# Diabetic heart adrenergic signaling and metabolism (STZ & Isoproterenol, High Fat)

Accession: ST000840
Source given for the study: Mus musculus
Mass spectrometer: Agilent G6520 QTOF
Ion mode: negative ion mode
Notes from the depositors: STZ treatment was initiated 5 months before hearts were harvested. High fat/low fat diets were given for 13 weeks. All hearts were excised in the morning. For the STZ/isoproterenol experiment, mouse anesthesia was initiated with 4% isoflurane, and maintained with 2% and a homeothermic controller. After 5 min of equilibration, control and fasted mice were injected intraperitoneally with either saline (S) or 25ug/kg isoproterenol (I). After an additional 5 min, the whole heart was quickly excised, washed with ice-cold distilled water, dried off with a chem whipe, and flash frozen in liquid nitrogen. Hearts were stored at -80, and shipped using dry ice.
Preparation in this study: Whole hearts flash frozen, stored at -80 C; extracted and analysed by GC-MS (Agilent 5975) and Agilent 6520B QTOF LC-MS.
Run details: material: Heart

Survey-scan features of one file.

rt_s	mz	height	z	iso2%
1038	565.271	6.3e2	-	-
1039	546.288	7.5e2	-	-
1039	346.858	6.8e2	-	-
1040	389.106	8.0e2	-	-
1040	404.214	7.9e2	-	-
1040	297.805	7.8e2	-	-
1040	436.255	7.1e2	-	-
1041	639.299	6.7e2	-	-
1042	294.875	1.0e3	-	-
1042	637.320	8.2e2	-	-
1042	176.886	7.9e2	-	-
1042	248.957	7.4e2	-	-
1043	607.348	9.0e2	-	-
1043	317.080	8.6e2	-	-
1043	409.260	8.5e2	-	-
1043	252.993	8.3e2	-	-
1043	525.305	6.4e2	-	-
1045	294.871	9.7e2	-	-
1045	603.932	8.1e2	-	-
1045	471.243	7.0e2	-	-
1045	441.115	7.0e2	-	-
1045	162.828	6.8e2	-	-
1046	329.077	8.8e2	-	-
1046	361.171	6.8e2	-	-
1047	276.207	6.9e2	-	-
1048	446.225	1.0e3	-	-
1048	321.180	8.2e2	-	-
1048	828.957	6.7e2	-	-
1048	984.955	6.4e2	-	-
1049	418.212	1.2e3	-	-
1049	261.111	7.4e2	-	-
1049	346.076	7.1e2	-	-
1049	217.089	6.8e2	-	-
1050	321.176	7.9e2	-	-
1051	673.329	1.0e3	-	-
1051	406.226	7.7e2	-	-
1051	333.158	7.6e2	-	-
1051	352.838	7.3e2	-	-
1051	391.226	6.4e2	-	-
1052	475.272	1.1e3	-	-
1052	212.913	8.3e2	-	-
1052	318.245	8.0e2	-	-
1052	248.958	7.3e2	-	-
1052	474.251	6.7e2	-	-
1052	636.333	6.6e2	-	-
1052	216.902	6.3e2	-	-
1053	311.890	8.5e2	-	-
1053	502.241	8.2e2	-	-
1053	316.046	7.8e2	-	-
1053	511.278	6.6e2	-	-
1054	331.086	9.7e2	-	-
1054	402.982	7.4e2	-	-
1054	291.084	7.1e2	-	-
1055	276.033	9.5e2	-	-
1057	326.009	1.1e3	-	-
1057	661.340	8.0e2	-	-
1058	406.231	7.3e2	-	-
1058	211.918	6.6e2	-	-
1058	415.264	6.3e2	-	-
1059	294.873	1.2e3	-	-
1059	389.100	8.3e2	-	-
1060	402.980	1.1e3	-	-
1060	460.214	7.7e2	-	-
1060	176.892	7.7e2	-	-
1060	492.291	7.0e2	-	-
1060	693.939	6.8e2	-	-
1060	389.108	6.7e2	-	-
1061	691.944	9.8e2	-	-
1061	361.170	7.5e2	-	-
1061	256.948	6.3e2	-	-
1062	475.264	1.0e3	-	-
1062	297.809	7.7e2	-	-
1063	432.245	9.7e2	-	-
1063	1004.968	8.1e2	-	-
1063	546.292	7.0e2	-	-
1064	337.881	7.6e2	-	-
1064	547.282	7.2e2	-	-
1064	177.024	7.2e2	-	-
1064	406.223	7.1e2	-	-
1064	527.253	6.8e2	-	-
1065	432.242	9.6e2	-	-
1065	619.318	7.5e2	-	-
1066	448.250	1.1e3	-	-
1066	499.250	8.4e2	-	-
1066	309.086	8.0e2	-	-
1066	352.835	7.6e2	-	-
1066	304.153	7.4e2	-	-
1066	235.094	6.6e2	-	-
1067	529.263	1.1e3	-	-
1067	531.282	9.1e2	-	-
1067	333.157	8.3e2	-	-
1067	260.905	8.3e2	-	-
1067	519.255	7.0e2	-	-
1068	415.158	6.3e2	-	-
1070	259.905	1.0e3	-	-
1070	527.261	6.3e2	-	-
1071	250.964	1.2e3	-	-
1071	419.254	1.0e3	-	-
1071	531.268	8.0e2	-	-
1071	120.027	7.1e2	-	-
1072	275.088	1.0e3	-	-
1072	448.255	9.3e2	-	-
1072	390.105	6.4e2	-	-
1072	375.164	6.3e2	-	-
1072	328.940	6.3e2	-	-
1073	326.005	8.7e2	-	-
1073	475.266	8.7e2	-	-
1073	331.088	7.8e2	-	-
1073	195.893	7.4e2	-	-
1073	415.257	7.2e2	-	-
1074	161.830	9.0e2	-	-
1074	477.306	8.0e2	-	-
1074	347.187	7.5e2	-	-
1075	192.059	7.0e2	-	-
1076	409.256	9.3e2	-	-
1076	499.255	8.0e2	-	-
1076	663.323	6.4e2	-	-
1077	465.233	9.6e2	-	-
1077	259.965	8.5e2	-	-
1077	671.301	8.3e2	-	-
1077	607.356	7.0e2	-	-
1077	525.310	6.8e2	-	-
1077	458.200	6.6e2	-	-
1078	504.274	1.2e3	-	-
1078	446.213	1.0e3	-	-
1078	396.844	9.2e2	-	-
1079	318.242	7.9e2	-	-
1079	196.983	7.7e2	-	-
1079	276.036	7.4e2	-	-
1080	334.123	6.6e2	-	-
1080	471.241	6.5e2	-	-
1081	321.172	7.6e2	-	-
1081	671.308	7.3e2	-	-
1081	415.264	6.7e2	-	-
1082	272.868	1.2e3	-	-
1082	230.902	6.5e2	-	-
1082	358.137	6.4e2	-	-
1083	472.223	8.1e2	-	-
1083	618.313	6.3e2	-	-
1084	250.967	1.2e3	-	-
1084	365.870	8.8e2	-	-
1084	217.088	7.4e2	-	-
1084	195.021	6.6e2	-	-
1085	365.209	8.1e2	-	-
1085	256.943	8.0e2	-	-
1085	195.893	6.4e2	-	-
1086	347.072	1.1e3	-	-
1086	464.243	8.8e2	-	-
1088	404.210	1.0e3	-	-
1088	673.329	1.0e3	-	-
1088	474.253	9.1e2	-	-
1088	260.902	8.4e2	-	-
1088	375.162	6.9e2	-	-
1089	326.004	7.3e2	-	-
1089	485.245	6.9e2	-	-
1090	253.003	1.1e3	-	-
1090	275.090	1.0e3	-	-
1090	582.343	7.7e2	-	-
1090	544.274	6.6e2	-	-
1091	317.081	7.7e2	-	-
1091	418.204	7.6e2	-	-
1092	475.265	9.6e2	-	-
1092	446.228	9.6e2	-	-
1093	116.949	1.2e3	-	-
1093	505.249	1.0e3	-	-
1093	291.091	8.1e2	-	-
1093	331.087	8.0e2	-	-
1093	471.233	7.6e2	-	-
1094	448.251	9.1e2	-	-
1094	607.345	7.9e2	-	-
1095	311.887	1.1e3	-	-
1095	465.228	1.0e3	-	-
1095	270.883	8.4e2	-	-
1095	460.207	7.3e2	-	-
1095	249.080	7.0e2	-	-
1095	230.900	6.6e2	-	-
1096	288.054	6.5e2	-	-
1096	727.320	6.5e2	-	-
1097	365.212	9.3e2	-	-
1097	361.170	7.5e2	-	-
1098	517.253	1.1e3	-	-
1098	448.243	8.7e2	-	-
1098	346.074	7.1e2	-	-
1098	697.310	7.0e2	-	-
1098	391.229	6.9e2	-	-
1098	502.236	6.6e2	-	-
1099	459.278	1.1e3	-	-
1099	318.245	6.9e2	-	-
1100	477.253	1.2e3	-	-
1100	485.238	7.7e2	-	-
1101	637.320	7.8e2	-	-
1102	464.248	8.4e2	-	-
1102	256.943	6.9e2	-	-
1102	519.262	6.4e2	-	-
1102	230.903	6.4e2	-	-
1102	132.983	6.3e2	-	-
1103	208.057	9.0e2	-	-
1103	402.978	7.9e2	-	-
1104	290.890	1.2e3	-	-
1104	219.073	7.8e2	-	-
